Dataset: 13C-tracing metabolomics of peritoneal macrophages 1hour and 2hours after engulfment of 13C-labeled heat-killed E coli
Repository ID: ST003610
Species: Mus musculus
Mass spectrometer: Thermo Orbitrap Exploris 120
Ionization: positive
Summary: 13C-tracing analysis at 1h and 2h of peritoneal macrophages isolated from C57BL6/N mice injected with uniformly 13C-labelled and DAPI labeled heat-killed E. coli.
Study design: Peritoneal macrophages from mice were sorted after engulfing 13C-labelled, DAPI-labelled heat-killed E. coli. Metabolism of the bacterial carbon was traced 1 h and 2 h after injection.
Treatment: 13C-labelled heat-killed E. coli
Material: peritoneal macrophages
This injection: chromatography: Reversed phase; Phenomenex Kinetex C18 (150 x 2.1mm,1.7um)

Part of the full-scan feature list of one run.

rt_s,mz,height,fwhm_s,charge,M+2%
124,767.435,2.2e5,1,1,-
124,547.492,1.0e5,10,-,-
124,139.112,6.1e4,4,-,-
124,274.144,5.6e4,1,-,-
124,386.327,1.6e5,2,-,-
124,341.196,1.2e5,1,-,-
124,838.560,1.1e5,19,1,-
124,692.559,9.0e4,14,-,-
125,424.342,4.4e5,2,1,-
125,474.358,7.8e4,2,-,-
125,371.327,8.1e5,2,1,-
125,393.309,4.4e5,2,1,-
125,255.232,1.3e5,6,-,-
125,335.306,9.7e4,14,-,-
125,225.149,9.0e4,2,-,-
125,273.242,6.1e4,6,-,-
125,225.196,5.4e5,2,1,-
125,258.279,2.0e5,4,1,-
125,407.847,1.6e5,18,-,-
125,302.297,1.2e5,2,-,-
125,535.335,7.0e4,2,2,-
126,780.552,3.9e5,19,-,-
126,785.589,3.2e5,21,-,-
126,398.340,2.5e5,22,1,-
126,78.287,1.3e5,19,-,-
126,311.185,1.0e5,2,-,-
126,816.589,9.0e4,6,1,-
126,681.997,8.7e4,6,-,-
126,681.458,8.7e4,2,-,-
126,335.219,8.0e4,2,-,-
126,513.322,7.3e4,2,-,-
126,835.604,5.4e4,10,-,-
126,78.175,3.3e5,19,-,-
126,833.587,3.3e5,5,-,-
126,329.005,3.3e5,2,-,-
126,327.008,3.2e5,2,-,-
126,546.488,2.6e5,12,-,-
126,102.092,1.8e5,21,-,-
126,90.067,1.1e5,18,-,-
126,491.309,1.1e5,2,-,-
126,331.002,1.0e5,1,-,-
126,740.557,1.0e5,5,1,-
126,199.180,9.9e4,3,-,-
126,299.183,8.5e4,2,-,-
126,659.445,8.4e4,1,2,-
126,681.483,7.9e4,4,-,-
126,836.670,7.5e4,6,-,-
126,793.544,5.9e4,6,-,-
126,84.286,5.7e4,21,-,-
126,80.618,5.6e4,1,-,-
126,159.151,5.5e4,2,-,-
126,298.347,5.4e5,2,1,-
126,352.793,3.6e5,16,-,-
126,450.358,1.7e5,3,-,-
126,469.296,8.7e4,1,-,-
126,719.629,8.1e4,19,-,-
126,790.574,6.8e4,4,-,-
126,428.396,6.6e4,1,-,-
126,343.118,5.4e4,1,-,-
126,429.399,3.2e5,2,-,-
126,427.392,1.2e5,2,-,-
126,637.432,8.6e4,2,2,-
126,787.669,6.2e4,7,-,-
127,767.435,2.8e5,2,1,-
127,593.406,2.8e5,1,2,-
127,615.419,1.7e5,2,2,-
127,572.359,9.4e4,1,-,-
127,151.112,7.8e4,2,-,-
127,483.249,1.1e6,2,1,-
127,124.087,9.7e5,3,-,-
127,867.372,7.4e5,1,1,19
127,571.393,3.1e5,2,2,-
127,397.201,3.1e5,2,1,-
127,295.118,3.0e5,2,-,-
127,517.291,2.7e5,2,-,-
127,119.084,2.5e5,2,-,-
127,501.296,2.2e5,2,-,-
127,94.600,2.1e5,1,-,-
127,545.286,2.1e5,2,-,-
127,505.181,2.0e5,2,-,-
127,299.149,2.0e5,2,-,-
127,499.280,1.8e5,4,-,-
127,731.607,1.7e5,18,1,-
127,540.307,1.7e5,2,-,-
127,476.265,1.5e5,2,-,-
127,573.870,1.4e5,3,2,-
127,555.318,1.3e5,2,-,-
127,515.275,1.2e5,3,-,-
127,595.884,1.2e5,1,2,-
127,94.050,1.0e5,1,-,-
127,554.273,1.0e5,2,-,-
127,271.188,1.0e5,2,-,-
127,357.301,9.7e4,9,-,-
127,103.803,8.6e4,2,-,-
127,249.206,8.3e4,2,-,-
127,256.582,7.4e4,2,-,-
127,95.061,7.3e4,4,-,-
127,109.299,7.1e4,2,-,-
127,82.048,6.7e4,3,-,-
127,108.060,6.2e4,1,-,-
127,352.291,8.1e5,19,-,-
127,281.138,7.5e5,2,1,-
127,458.254,6.3e5,2,1,-
127,549.380,5.7e5,2,2,-
127,529.844,4.9e5,2,2,-
127,551.857,3.5e5,2,2,-
127,172.170,2.2e5,1,-,-
127,135.080,1.9e5,1,-,-
127,446.254,1.9e5,3,-,-
127,119.086,1.7e5,2,-,-
127,444.369,1.6e5,2,-,-
127,255.582,1.3e5,3,-,-
127,254.267,1.2e5,5,-,-
127,706.584,1.2e5,15,-,-
127,812.672,1.2e5,16,-,-
127,531.274,1.1e5,1,-,-
127,354.285,1.0e5,10,-,-
127,681.496,1.0e5,3,-,-
127,444.238,9.4e4,2,-,-
127,165.076,8.5e4,2,-,-
127,495.152,8.4e4,2,-,-
127,235.069,7.8e4,2,-,-
127,780.589,7.3e4,5,-,-
127,235.133,7.2e4,1,-,-
127,339.289,7.1e4,13,-,-
127,502.280,5.9e4,1,-,-
127,442.315,5.9e4,3,-,-
127,810.528,5.8e4,4,-,-
127,527.367,8.9e5,2,2,-
127,722.330,3.1e5,2,1,-
127,700.349,2.8e5,1,1,-
127,295.190,2.4e5,1,-,-
127,473.265,1.7e5,3,-,-
127,462.249,1.6e5,2,-,-
127,542.323,1.4e5,3,-,-
127,308.126,1.3e5,2,-,-
127,567.318,1.2e5,3,-,-
127,183.174,9.0e4,6,-,-
127,343.267,8.4e4,14,-,-
127,746.570,6.9e4,9,-,-
127,101.108,6.7e4,4,-,-
127,834.527,5.8e4,11,-,-
128,416.396,6.9e5,2,-,-
128,814.547,4.1e5,2,1,-
128,414.389,2.6e5,2,-,-
128,407.346,2.4e5,22,-,-
128,412.383,7.8e4,1,-,-
128,519.369,7.5e4,1,-,-
128,382.333,6.2e4,9,-,-
128,507.831,7.1e5,2,2,-
128,253.264,6.7e5,5,-,-
128,718.575,4.1e5,17,-,-
128,814.689,4.0e5,23,-,-
128,719.543,1.3e5,21,-,-
128,422.324,1.2e5,2,-,-
128,661.960,1.2e5,4,-,-
128,300.290,8.2e5,2,-,-
128,150.128,7.8e5,9,-,-
128,705.581,6.5e5,19,-,-
128,753.563,5.8e5,23,-,-
128,101.071,3.8e5,1,-,-
128,201.185,3.2e5,2,-,-
128,466.282,3.0e5,2,2,-
128,716.523,2.3e5,16,1,-
128,488.296,2.2e5,2,2,-
128,659.984,1.7e5,3,-,-
128,452.814,1.2e5,1,-,-
128,510.309,1.1e5,2,2,-
128,476.374,1.0e5,1,-,-
128,475.343,1.0e5,2,-,-
128,224.988,1.0e5,14,-,-
128,112.519,9.3e4,1,-,-
128,702.563,7.7e4,13,-,-
128,666.479,6.4e4,2,-,-
128,140.118,6.2e4,4,-,-
128,402.358,7.5e5,2,1,-
128,904.621,3.4e5,2,1,-
128,413.288,1.8e5,2,-,-
128,76.039,1.4e5,3,-,-
128,453.330,1.0e5,2,-,-
128,622.453,9.9e4,1,-,-
128,909.576,8.1e4,1,-,-
128,373.295,7.5e4,2,-,-
129,860.594,7.4e5,2,1,14
129,526.293,3.9e5,2,1,-
129,444.269,3.9e5,2,2,-
129,815.698,1.6e5,24,-,-
129,578.426,1.4e5,2,-,-
129,137.133,1.2e5,2,-,-
129,840.563,1.2e5,1,-,-
129,430.801,1.1e5,2,-,-
129,279.232,5.4e4,15,-,-
129,813.685,7.4e5,24,-,-
129,821.524,4.9e5,2,1,10
129,422.256,4.8e5,2,2,-
129,865.550,2.0e5,2,1,-
129,184.073,1.5e5,12,-,-
129,256.227,1.1e5,2,-,-
129,459.280,1.1e5,2,-,-
129,408.788,1.1e5,2,-,-
129,287.314,1.1e5,5,-,-
129,534.400,9.4e4,3,-,-
129,90.730,7.3e4,1,-,-
129,708.544,7.0e4,15,-,-
129,328.205,6.6e4,3,-,-
129,397.765,1.1e6,2,2,-
129,777.497,1.0e6,2,1,13
129,395.288,6.1e5,2,2,-
129,400.243,4.1e5,2,2,-
129,415.254,2.4e5,3,-,-
129,719.579,2.0e5,14,-,-
129,85.839,1.8e5,2,-,-
129,250.119,1.2e5,2,-,-
129,862.632,7.5e4,7,-,-
130,80.947,2.9e5,2,-,-
130,212.201,2.4e5,1,-,-
130,378.230,2.2e5,2,2,-
130,659.482,1.9e5,4,1,-
130,375.752,1.6e5,2,-,-
130,468.308,1.5e5,2,-,-
130,701.560,1.5e5,12,-,-
130,327.271,9.0e4,11,-,-
130,112.520,8.4e4,5,-,-
130,297.254,8.3e4,1,-,-
130,356.389,7.7e4,1,-,-
130,759.573,6.4e5,21,-,-
130,283.175,6.4e5,4,1,-
130,128.118,6.1e5,3,-,-
130,286.310,5.9e5,4,-,-
130,126.103,5.8e5,3,-,-
130,87.092,5.7e5,3,-,-
130,794.607,5.6e5,16,-,-
130,327.201,4.9e5,3,-,-
130,101.071,4.9e5,3,-,-
130,111.092,4.8e5,3,-,-
130,76.055,4.1e5,2,-,-
130,836.617,4.0e5,16,1,-
130,768.591,3.9e5,18,1,-
130,371.228,3.7e5,3,-,-
130,370.368,2.9e5,2,-,-
130,524.275,2.4e5,2,-,-
130,712.521,2.3e5,2,1,-
130,478.322,2.1e5,2,-,-
130,811.669,1.8e5,16,-,-
130,151.097,1.4e5,5,-,-
130,76.166,1.3e5,2,-,-
130,76.605,1.2e5,2,-,-
130,81.058,9.3e4,1,-,-
130,81.497,7.5e4,1,-,-
130,748.622,6.5e4,9,-,-
130,71.163,4.3e5,2,-,-
130,668.495,3.3e5,2,1,-
130,71.714,1.5e5,2,-,-
130,71.274,1.4e5,2,-,-
130,804.553,7.6e4,10,-,-
130,114.092,5.8e4,34,-,-
130,239.149,5.0e5,4,-,-
130,114.074,6.5e4,4,-,-
130,617.367,6.2e4,1,-,-
131,66.271,4.6e5,2,-,-
131,624.469,3.2e5,2,1,-
131,394.277,3.0e5,2,1,-
131,66.822,1.7e5,2,-,-
131,478.293,1.6e5,4,-,-
131,66.383,1.4e5,2,-,-
131,816.704,8.8e4,16,-,-
131,191.143,8.1e4,1,-,-
131,784.586,6.2e5,21,-,-
131,312.159,4.8e5,3,1,-
131,637.469,3.7e5,3,2,-
131,381.330,2.3e5,20,-,-
131,428.373,2.2e5,3,1,-
131,288.253,2.2e5,1,-,-
131,452.373,1.4e5,2,-,-
131,639.947,1.3e5,5,-,-
131,274.184,1.2e5,4,-,-
131,797.589,1.1e5,6,-,-
131,834.597,9.6e4,11,1,-
131,720.584,8.8e4,12,-,-
131,790.574,8.6e4,12,1,-
131,657.325,5.6e4,3,-,-
131,832.584,6.1e5,19,-,-
131,580.442,3.9e5,2,1,-
131,536.416,3.2e5,2,1,-
131,195.123,2.8e5,3,-,-
131,183.080,2.3e5,1,-,-
131,307.188,2.0e5,2,-,-
131,328.191,1.7e5,2,-,-
131,337.235,1.7e5,2,-,-
131,170.096,1.7e5,16,-,-
131,80.037,1.6e5,8,-,-
131,858.599,1.3e5,7,-,-
131,191.179,1.3e5,2,-,-
131,528.309,1.1e5,2,-,-
131,529.313,8.6e4,2,-,-
131,819.610,7.4e4,19,-,-
131,530.325,7.2e4,5,-,-
131,240.152,7.0e4,3,-,-
131,376.306,9.0e5,2,1,-
131,381.261,6.0e5,2,1,-
131,492.390,2.8e5,2,1,-
131,448.363,2.8e5,2,1,-
131,414.358,1.6e5,3,-,-
131,341.269,1.2e5,2,-,-
131,297.242,1.2e5,9,-,-
131,337.105,1.1e5,2,-,-
131,302.233,1.1e5,2,-,-
131,392.288,6.0e4,1,-,-
131,227.201,5.4e4,4,-,-
132,99.055,1.0e6,1,-,-
132,425.287,9.2e5,2,1,-
132,122.071,2.2e5,5,-,-
132,404.337,1.6e5,2,-,-
132,368.301,7.0e4,2,-,-
132,110.071,5.8e5,3,-,-
132,82.048,6.4e4,5,-,-
132,706.539,6.1e5,17,-,-
132,568.340,5.3e5,2,1,-
132,709.515,1.8e5,17,-,-
132,110.522,1.6e5,2,-,-
132,231.232,8.9e4,2,-,-
132,342.278,8.8e4,11,-,-
132,741.559,8.0e4,16,-,-
132,132.035,7.8e4,1,-,-
132,253.216,7.2e4,2,-,-
132,817.592,7.0e4,21,-,-
133,746.510,5.3e5,20,-,-
133,566.322,3.2e5,4,1,-
133,718.540,3.0e5,18,-,-
133,700.528,2.4e5,18,1,-
133,80.504,2.1e5,16,-,-
133,193.122,1.8e5,2,-,-
133,617.933,1.7e5,3,-,-
133,281.248,1.6e5,2,-,-
133,742.539,1.5e5,18,1,-
133,299.258,1.5e5,2,-,-
133,281.295,1.3e5,5,-,-
133,590.322,1.1e5,3,-,-
133,813.619,9.8e4,8,-,-
133,372.347,9.6e4,3,-,-
133,81.595,9.6e4,2,-,-
133,80.615,8.5e4,15,-,-
133,824.652,6.6e4,6,-,-
133,353.294,6.4e4,8,-,-
133,83.618,5.5e4,18,-,-
133,90.179,5.5e4,17,-,-
133,167.070,1.1e6,2,1,-
133,680.481,6.6e5,14,1,12
133,685.436,5.0e5,15,1,14
133,615.455,3.8e5,4,-,-
133,820.623,2.1e5,13,1,-
133,754.566,2.0e5,21,-,-
133,201.185,1.6e5,2,-,-
133,663.454,5.0e5,16,1,18
133,795.610,2.7e5,17,-,-
133,494.324,2.6e5,3,1,-
133,707.542,2.5e5,19,-,-
133,110.522,2.1e5,2,-,-
133,149.060,9.1e4,2,-,-
133,149.023,7.8e4,2,-,-
133,748.517,6.2e4,11,-,-
133,280.264,6.1e4,3,-,-
133,400.266,5.6e4,5,-,-
133,130.522,5.3e4,4,-,-
133,140.082,5.5e5,7,-,-
133,74.060,2.5e5,5,-,-
133,530.288,1.8e5,2,-,-
133,88.076,1.7e5,9,-,-
133,96.056,8.9e4,7,-,-
133,199.169,8.8e4,4,-,-
133,182.009,8.4e4,2,-,-
133,139.098,7.4e4,5,-,-
133,357.301,6.5e4,8,-,-
133,516.306,6.2e4,3,-,-
134,708.512,4.0e5,17,-,-
134,521.343,1.5e5,3,-,-
134,618.435,1.3e5,3,-,-
134,487.364,1.2e5,2,-,-
134,440.410,1.0e5,2,-,-
134,407.756,1.0e5,17,-,-
134,107.061,8.0e4,9,-,-
134,488.367,4.3e5,2,-,-
134,615.957,2.3e5,5,2,-
134,796.622,2.1e5,64,-,-
134,485.357,2.1e5,2,-,-
134,486.360,1.9e5,2,-,-
134,542.322,1.3e5,2,-,-
134,483.350,9.3e4,2,-,-
134,484.354,8.7e4,2,-,-
134,510.349,7.7e4,1,-,-
134,702.214,6.6e4,2,1,-
134,416.374,5.7e4,2,-,-
134,842.604,5.5e4,10,-,-
134,110.071,8.7e5,5,-,-
134,700.573,6.8e5,6,1,14
134,151.098,3.0e5,6,-,-
134,115.050,2.8e5,4,-,-
134,169.145,2.6e5,11,-,-
134,140.118,2.1e5,7,-,-
134,723.558,2.1e5,6,1,-
